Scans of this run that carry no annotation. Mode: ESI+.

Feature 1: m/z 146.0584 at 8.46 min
99.0827	13
104.0462	100
105.9485	7
121.9666	39
123.9664	15
129.0265	6
130.0259	13
146.0545	9

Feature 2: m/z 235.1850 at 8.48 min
86.0972	14
87.1002	4
172.0117	2
190.0376	2
192.1299	3
195.0813	3
235.1812	100

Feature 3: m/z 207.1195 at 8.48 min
83.0618	6
148.0880	16
163.0998	7
165.1141	34
166.1039	17
189.0777	7
207.1228	100

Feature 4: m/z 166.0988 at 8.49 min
85.0410	2
124.0864	10
125.0686	3
125.0894	4
148.0842	1
149.0685	2
166.0980	100

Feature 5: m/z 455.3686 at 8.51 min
97.0666	52
115.0718	21
123.1205	24
125.0592	91
131.0699	23
143.0708	100
144.0764	22
161.0735	28
185.1330	30
225.0922	17
277.1663	21
281.1725	16
290.2546	18
296.2954	17
306.9663	28
333.1766	18
453.2537	23
453.3560	13

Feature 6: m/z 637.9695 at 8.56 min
101.0945	8
115.1108	62
117.0901	22
173.1557	100
175.1309	37
191.1661	14
214.1570	11
231.1947	15
233.1744	31
243.1750	24
272.1974	20
272.7033	7
289.2301	7
301.7313	7
311.2174	9
347.2843	7
388.2806	7
427.3041	7
429.2798	12
545.3835	7
617.4289	8
621.4289	7
629.4780	11
629.9629	10
635.4613	10
637.9713	65

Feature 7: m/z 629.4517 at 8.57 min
89.0461	5
101.0992	5
114.8629	5
115.1115	63
117.0905	18
118.0950	5
159.1409	5
166.1075	7
173.1525	100
174.1464	5
175.1290	6
195.1230	7
211.0526	7
214.1531	10
224.1420	5
231.1944	43
233.1738	17
243.1727	21
255.1599	9
291.2113	8
301.2234	10
311.2145	9
347.2829	7
365.3032	8
371.2592	14
387.2778	11
406.3258	6
429.2926	11
443.3061	5
463.3691	5
487.3266	5
488.3218	6
503.3411	5
504.3516	6
619.4483	6
627.4844	6

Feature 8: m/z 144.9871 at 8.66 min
98.0593	7
103.0497	14
103.9545	11
104.0466	31
105.0929	2
121.9668	100

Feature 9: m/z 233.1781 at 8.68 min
104.0081	100
111.0770	47
148.0091	53
150.0592	87
176.0755	66

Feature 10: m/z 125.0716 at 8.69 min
124.0367	3
124.0879	100
124.1258	1
125.0860	16

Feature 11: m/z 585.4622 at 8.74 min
95.0894	12
117.0912	19
126.0762	16
147.0512	10
195.1427	13
248.8619	5
255.0747	6
257.1093	6
262.0468	4
263.2357	12
269.8169	5
313.1561	16
327.1969	9
348.1771	9
367.2870	9
393.2005	10
395.2388	9
411.3659	27
412.3527	12
412.3869	3
417.0854	10
447.2854	11
447.3206	13
549.4795	10
564.5013	4
565.4333	8
582.4235	7
585.4673	100

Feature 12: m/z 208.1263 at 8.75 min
125.0716	16
150.0721	16
165.1131	100
166.0936	12
166.1149	7
168.0740	20
189.1651	19
201.0216	8
208.1261	24

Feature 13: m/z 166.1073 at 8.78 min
107.0495	31
124.0868	100
125.0799	28

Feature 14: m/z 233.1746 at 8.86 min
86.0948	61
148.0850	61
190.1192	43
192.1135	31
217.1118	100

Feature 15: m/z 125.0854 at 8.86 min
107.0628	13
123.0693	14
125.0892	100

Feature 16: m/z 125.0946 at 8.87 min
124.0647	3
124.0870	100
125.0886	25

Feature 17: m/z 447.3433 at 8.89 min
99.0451	14
101.0762	22
149.0192	13
306.2117	13
350.2119	12
357.1855	10
432.4379	6
438.4954	8
445.2266	4
445.3215	18
445.3800	16
447.3479	100

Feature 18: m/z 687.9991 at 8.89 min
101.0957	15
102.1001	6
115.1129	42
117.0892	58
118.0954	11
173.1527	100
174.1550	21
175.1336	36
187.0908	7
191.1647	12
193.0850	8
214.1536	13
231.1975	20
232.1992	7
233.1687	12
243.1808	6
272.1995	8
291.2238	10
307.2439	10
308.2513	11
311.2259	7
330.2444	12
331.2133	8
347.2725	7
387.2717	11
429.2781	9
481.3987	8
487.3559	7
491.2637	6
501.3298	7
559.3757	10
601.4381	8
604.4100	11
659.4709	7
677.4907	9
685.5332	9

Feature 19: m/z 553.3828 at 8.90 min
142.9404	13
166.1588	11
235.0851	8
262.2426	10
275.0858	6
296.2548	14
299.3555	10
313.1804	100
314.1852	11
347.8913	8
373.1078	8
383.1736	7
383.2913	13
484.4028	11
499.3344	7
511.2846	7
512.2860	6
513.2615	7
522.7798	12
550.6311	18
551.3830	14
551.6339	41
551.7062	4

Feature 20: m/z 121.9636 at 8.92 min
121.0784	29
121.0976	52
121.9662	86
122.0980	100

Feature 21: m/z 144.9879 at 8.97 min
85.0389	22
85.1008	2
102.0587	11
103.9530	8
104.0449	52
121.9653	100

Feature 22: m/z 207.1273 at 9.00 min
103.9904	22
124.0837	22
146.0924	25
147.0524	11
148.0767	19
165.1141	100
166.0932	54
168.1167	20
190.1341	25

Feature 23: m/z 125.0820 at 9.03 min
124.0421	1
124.0869	100
124.1125	1
125.0845	19

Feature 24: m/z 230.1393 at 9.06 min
184.8785	18
189.1231	25
212.1030	25
230.1371	100

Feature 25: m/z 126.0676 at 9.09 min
85.0385	6
124.0883	5
126.0652	100

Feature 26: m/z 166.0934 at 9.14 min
84.0401	2
107.0459	2
124.0879	16
125.0736	2
125.0980	3
149.0725	2
149.0907	2
166.0973	100

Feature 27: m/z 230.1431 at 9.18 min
147.0476	4
199.0397	18
200.1081	24
230.1407	100

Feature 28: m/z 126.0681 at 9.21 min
125.0873	100
126.0665	67
126.0909	12
126.1646	2

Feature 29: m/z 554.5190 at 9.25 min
97.0616	12
175.1065	8
252.2693	40
264.2660	100
265.2704	12
280.2673	13
297.1396	17
311.1707	20
375.2144	11
385.1389	14
388.1235	5
454.7197	8
506.4854	33
518.4918	20
519.1974	7
519.4962	40
520.4842	9
522.8547	6
536.4945	69
537.5307	11
551.6360	11

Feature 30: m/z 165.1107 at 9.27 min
124.0892	31
125.0726	6
126.0744	5
148.0863	4
149.0882	8
165.1132	100

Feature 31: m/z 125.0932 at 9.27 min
85.0282	100
97.0802	87

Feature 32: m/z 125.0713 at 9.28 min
124.0345	1
124.0864	100
125.0871	22
125.1566	1

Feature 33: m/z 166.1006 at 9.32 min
124.0852	21
125.0806	7
151.0122	7
166.0968	100

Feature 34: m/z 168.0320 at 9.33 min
108.9974	23
142.0459	22
151.0111	100

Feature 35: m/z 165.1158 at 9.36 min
124.0880	71
125.0884	12
148.0921	30
165.1125	100

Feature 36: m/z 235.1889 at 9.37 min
86.0982	100
87.1035	26
105.0093	29
169.0335	21
177.1010	25
186.0471	14

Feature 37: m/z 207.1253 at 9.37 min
165.0746	8
165.1136	27
166.0993	29
207.1257	100

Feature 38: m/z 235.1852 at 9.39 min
86.0919	8
87.0953	5
174.0313	4
190.0174	10
235.1812	100

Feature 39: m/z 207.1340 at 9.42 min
147.0484	75
148.0855	99
150.0691	88
165.1151	85
166.0982	100

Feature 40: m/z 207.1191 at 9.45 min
80.9507	12
124.0858	13
148.0867	21
165.1125	100
166.0979	17
188.1130	13
189.0536	9

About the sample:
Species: Homo sapiens
MS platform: maXis
Preparation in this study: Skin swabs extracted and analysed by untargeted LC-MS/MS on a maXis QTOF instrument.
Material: skin swab
Clinical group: psoriasis
Project: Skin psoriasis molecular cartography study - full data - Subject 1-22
